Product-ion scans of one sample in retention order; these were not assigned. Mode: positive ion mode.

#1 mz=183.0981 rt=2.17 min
strong (>30%): 125.0613 159.9705 165.0935
medium (5-30%): 99.0443 177.9791 167.1076 143.0329 160.9787 157.1467 97.9718 113.9567 131.9668 153.0571 97.0661 156.9850 157.0438

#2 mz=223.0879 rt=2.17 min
strong (>30%): 111.0805 159.9673 179.9826 198.9540

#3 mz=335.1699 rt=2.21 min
strong (>30%): 335.1674 167.0682
medium (5-30%): 155.1099 185.1165 137.0630 235.1143 259.0659 282.1566 315.1336 225.1331 169.0427
weak (<5%): 168.0677

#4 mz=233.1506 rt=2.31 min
strong (>30%): 233.1495
medium (5-30%): 86.0987 86.0442 185.0844 187.0957 100.0445 190.9949 197.1118 223.0123 189.0442
weak (<5%): 229.1027 192.9622

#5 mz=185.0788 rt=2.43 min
strong (>30%): 185.0785
medium (5-30%): 153.0494 139.0416 125.0349 163.1150 97.0306 179.9813 96.9609 167.0690 154.0507 160.9713 103.0746

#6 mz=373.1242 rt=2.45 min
strong (>30%): 373.1265
medium (5-30%): 288.9826 138.0599 251.0910 303.0827 133.0856 313.1303 147.0599 198.1129 229.9330 371.2099 357.2190 217.0796 279.1510 358.1336 338.9036 343.0694 230.1170 336.9142 354.1066

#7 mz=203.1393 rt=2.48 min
strong (>30%): 203.1408
medium (5-30%): 187.0982 178.9537 168.0983 186.0101 125.0984 179.0070
weak (<5%): 138.9727

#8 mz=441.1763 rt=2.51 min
strong (>30%): 441.1725
medium (5-30%): 167.0680 119.0853 112.0087 134.0294 292.0486 260.0981 382.0724 278.8716 283.1454 426.1326 177.0256 185.0634 201.0293 242.1484 319.1552 172.9418 178.0920 317.2077 422.1355 386.0820 303.0870 308.1672 413.1312 380.1414
weak (<5%): 202.0546 239.0237 309.0175 416.3606

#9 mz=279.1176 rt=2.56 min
strong (>30%): 279.1209
medium (5-30%): 277.1689 193.1213 223.0883 243.0419 143.0663 263.1227 221.0408 277.1023 212.9939 164.0580 171.1166 261.2602 262.0758
weak (<5%): 108.0710 257.3164 243.9045 261.0996

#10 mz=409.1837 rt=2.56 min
strong (>30%): 409.1848
medium (5-30%): 264.0655 209.0804 278.1488 187.0887 407.1675 389.1689 249.1125 242.0793
weak (<5%): 312.1359

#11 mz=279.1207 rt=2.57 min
strong (>30%): 279.1212
medium (5-30%): 149.0227 205.0906 263.0927 157.0386 136.0361 85.0400 223.0927 218.0408 139.0487 173.0931 99.0426 145.0256 221.1102 245.1095 242.0417 277.1762 259.1222 234.9869 221.0756 277.1087 167.0360
weak (<5%): 256.0017 128.1604

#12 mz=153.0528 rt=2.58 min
strong (>30%): 153.0524 125.0610
medium (5-30%): 93.0312 109.0642 136.0748 124.0199

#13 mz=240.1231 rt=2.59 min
strong (>30%): 240.1227
medium (5-30%): 126.0560 222.1770 225.1127 163.1166 177.0932 235.1038 127.1070 185.8859

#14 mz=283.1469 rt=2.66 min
strong (>30%): 265.1375 81.0729 123.0806 213.0849 153.0938 195.1000
medium (5-30%): 183.0647 219.1368 205.0868 201.1272 247.0031 193.1320 205.1253 247.1092 169.0853 177.0532 206.1308 213.1820 187.1740 265.1080

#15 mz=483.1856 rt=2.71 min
strong (>30%): 297.1149 137.0596 315.1203 285.1118 286.1201 268.0624 264.0807 221.0632 296.1052 345.1237 369.0743 481.2463 334.1199 312.0992 283.0975 298.1293 262.0797 215.1412 271.0774 401.2598 427.0728 265.0817 325.2167
medium (5-30%): 219.0651 239.1373 257.1496 295.0931 256.1234 407.0894 339.9600 280.1603 433.1803 446.9890 215.0233 207.0442 316.1159

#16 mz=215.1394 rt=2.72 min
strong (>30%): 215.1364 155.1045
medium (5-30%): 95.0859 129.0349 164.0051 205.9175 196.0167 188.2216
weak (<5%): 179.1002

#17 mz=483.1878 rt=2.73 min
strong (>30%): 483.1854 137.0588
medium (5-30%): 297.1110 481.2664 327.1201 209.1118 174.0691 270.0969 315.1162 179.0635 181.0733 283.1455 251.1063 314.1127 467.2630 447.2378 285.0720 409.1478 173.0773 255.1026 138.0602 440.1625 233.0800 316.1223 481.2291 422.1600 237.0923
weak (<5%): 224.0392 286.1212 452.1771 224.0780 262.7235 467.1384 265.0870 266.0223 420.0886

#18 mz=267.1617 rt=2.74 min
strong (>30%): 124.1254 189.1328 116.0817 249.1458 191.1052 159.0717 88.0123 221.0870 171.1140 241.0731 207.0944 251.1875 157.0695

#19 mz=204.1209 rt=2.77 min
strong (>30%): 158.1156 204.1236
medium (5-30%): 152.0368 187.0987 152.9846 159.1198 186.1138 169.1224 163.1091
weak (<5%): 158.8405

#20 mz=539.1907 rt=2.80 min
strong (>30%): 539.1870
medium (5-30%): 175.0329 163.0764 295.1166 523.1877 181.0533 229.9097 281.1356 311.1041 356.0926 378.8522 291.1164 297.1713 203.0969 209.0805 498.1378 293.1312 454.9419 267.1689 280.1826 367.1717 271.0992 303.1281 309.1152 453.9544 537.0923 433.9174 505.2813 319.2308 179.0248 442.1547 295.0947 313.0988
weak (<5%): 289.0708 509.9062 412.0250

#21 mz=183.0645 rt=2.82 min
strong (>30%): 183.0667
medium (5-30%): 155.0710 140.0477 123.0421 95.0479 177.9810 165.0477 124.0447 125.0195 156.0663
weak (<5%): 165.0940 125.0970 131.9722 123.0849 87.0535 156.0883 123.1488

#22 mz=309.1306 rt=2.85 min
strong (>30%): 309.1305
medium (5-30%): 209.0785 117.0907 214.8732 123.0867 207.0793 274.1565 307.1083 234.0845 177.0560 290.0791 193.0815 166.1004 109.0963 275.0636 98.9761 248.0802 107.9707 219.1122 291.1171
weak (<5%): 272.8810 275.1416 170.0956 121.9560

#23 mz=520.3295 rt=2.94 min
strong (>30%): 503.3061 219.1060
medium (5-30%): 265.1493 267.1537 151.0368 221.1343 179.0645 256.9693 275.0873 181.0443 327.0389 133.0856 180.0797 250.9175 266.1449 342.1511 437.2131 205.0443 359.1124 158.0707 295.1051 293.0848 480.9662 227.0860 501.2719 201.0999 240.1359 331.1604 483.1609 424.0899 504.3009 505.3042 470.1771 475.2050 497.2686 441.2525

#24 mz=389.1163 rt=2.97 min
strong (>30%): 389.1199
medium (5-30%): 192.0408 316.0909 147.0642 176.0522 227.1649 243.0974 297.1431 189.0864 193.0849 201.1316 177.0545 374.0953 275.0697 369.1405 273.0792 205.0850 193.0376 350.1235 259.1215 260.1244 175.0466 303.0830 335.1719 211.0956 241.0525 125.0918 273.0037 317.1749 369.2626 387.0978 242.0735 341.0461 359.1563 191.0184 327.1244

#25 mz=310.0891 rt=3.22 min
strong (>30%): 237.0981 97.0254 193.0442 193.0833 123.0331 199.0819 165.0886 267.0258 308.1559 293.1202 305.1338 211.0801 259.0207 273.1864 107.0469 173.0129 243.0644 127.0731 210.0847 99.0412 180.0720 249.0985 168.0525 95.0883 234.0582 275.1011 266.2479 271.2608 297.1077 238.1213
medium (5-30%): 160.9885 238.0159 120.0908

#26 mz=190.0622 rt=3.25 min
strong (>30%): 190.0629
medium (5-30%): 171.1036 125.0961 175.0343 131.0504 173.1272 167.9842 175.0055 158.0391 157.0316 97.1055
weak (<5%): 160.0521

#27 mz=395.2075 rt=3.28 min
strong (>30%): 167.0695 162.0658 211.0981
medium (5-30%): 331.0609 251.1266 335.1841 105.0309 137.0606 306.1497 253.1376 168.0773 317.3196 152.0498 161.9933 265.0940 107.0442 379.1745 189.1273 377.2425 236.0856 359.1607 312.1002 326.3830 323.2246 365.1456 295.2958 314.1664 345.0560 197.0809 183.0630

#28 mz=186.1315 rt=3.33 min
strong (>30%): 186.1311 163.1123
medium (5-30%): 181.1267 182.1270 99.0880 164.1152 181.9460 145.0988 164.0300
weak (<5%): 146.1059

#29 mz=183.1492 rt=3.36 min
strong (>30%): 183.1508 156.1384
medium (5-30%): 97.9710 159.9715 125.0549 99.0838 113.9654 157.1460 93.0675 137.0573

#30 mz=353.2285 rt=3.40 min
strong (>30%): 353.2268
medium (5-30%): 351.2168 351.1851 335.2193 181.0569 225.0441 271.1018 333.1703 244.9237
weak (<5%): 333.0916 251.1198 181.0867 289.0775 240.1278 159.0767 279.0526 281.1841 223.1344 275.0437 169.8919

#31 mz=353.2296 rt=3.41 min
strong (>30%): 353.2292
medium (5-30%): 335.2175 351.1778 274.1348 163.0379 270.0430 351.2116 335.1800 309.0478 257.0692 263.0870 238.1086 300.1715 143.0838 123.1152 308.1090 347.0562 159.0780
weak (<5%): 268.1541 336.2287 243.1277 275.0885 169.0556 279.1524 332.2206 140.0628 281.1747

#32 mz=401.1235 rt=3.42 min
strong (>30%): 401.1243 109.0639
medium (5-30%): 220.0633 127.1176 333.0903 137.0693 213.0985 161.0921 399.2359 298.1285 271.0526 301.1072 315.2195 333.2030 215.0921 267.0203 253.0235 235.0664 307.1878 173.0610 207.1483 201.1562 255.1327 331.1955 287.1785 210.0923 195.0758 294.1005 313.1700 383.1978 113.0616 217.1014
weak (<5%): 249.7941 385.1354

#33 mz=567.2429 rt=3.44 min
strong (>30%): 181.0492
medium (5-30%): 343.1013 207.1346 344.1036 182.0512 325.0914 277.0903 184.0723 99.0430 104.1088 266.1725 267.1516 323.1769 283.1050 193.0811 319.1121 209.1382 195.1257
weak (<5%): 565.1935 248.0803 442.4666 233.0774 200.0668 168.0578 357.1399 265.1338 398.0827 364.1187 471.1502 375.1316 522.1920 565.2661 161.1302 162.0651 432.1561 286.1049

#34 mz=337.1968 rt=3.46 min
strong (>30%): 337.1967
medium (5-30%): 178.0882 195.0990 99.0806 217.0699 109.0384 195.1389 310.1856 321.1537 250.1356 152.0846 215.0669 187.1074 319.2843 259.0567 167.0711 319.2043
weak (<5%): 274.1071 289.7667

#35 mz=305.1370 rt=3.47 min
strong (>30%): 97.1023 233.1521 225.0187 242.2048 261.0817 278.1411 288.1536 243.1108 243.1544 251.0990 268.0859 164.1151 283.0820 187.1104 181.0495 195.0592
medium (5-30%): 223.8152

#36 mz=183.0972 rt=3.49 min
strong (>30%): 161.1013 183.0945
medium (5-30%): 165.0909 159.9689 97.9668 156.1369 140.9581 153.0563 166.0933 113.0259 137.1311 179.1128 143.0793 177.9801 139.0576

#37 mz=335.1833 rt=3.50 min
strong (>30%): 335.1810
medium (5-30%): 225.0827 192.1487 257.0330 298.2036 255.1173 167.0712 309.1046 159.0599 181.0503 173.0934 333.1544 272.0964 279.1100 326.1157 214.1331 197.1104 221.0730

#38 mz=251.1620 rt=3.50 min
strong (>30%): 251.1598
medium (5-30%): 127.0788 198.1414 95.0886 233.1534 233.0773
weak (<5%): 206.0285 234.1568

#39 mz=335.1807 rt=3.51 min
strong (>30%): 335.1837
medium (5-30%): 110.0303 179.0993 239.1276 317.1279 245.1469 285.0790 181.0482 331.2134 188.1149 177.0562 224.0625 333.1694 238.1054 290.1692 317.1031 279.1239 197.1124 122.1038 211.0619 283.1121 238.9970

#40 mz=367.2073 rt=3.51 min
strong (>30%): 367.2125 251.1264
medium (5-30%): 365.1932 309.1630 252.1326 293.1315 365.2280 163.0729 265.1348 140.1035 135.0449 165.1256 349.1971 136.0789
weak (<5%): 327.1198 311.1903 170.1085 197.1009 105.0685 294.1323 320.1025 305.1679 291.1544 306.8833 186.0233 308.1475 351.1896 167.1038 249.0627 250.1623 175.7831 227.9363 342.0487 304.1944

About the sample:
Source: Homo sapiens
Mass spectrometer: maXis
Preparation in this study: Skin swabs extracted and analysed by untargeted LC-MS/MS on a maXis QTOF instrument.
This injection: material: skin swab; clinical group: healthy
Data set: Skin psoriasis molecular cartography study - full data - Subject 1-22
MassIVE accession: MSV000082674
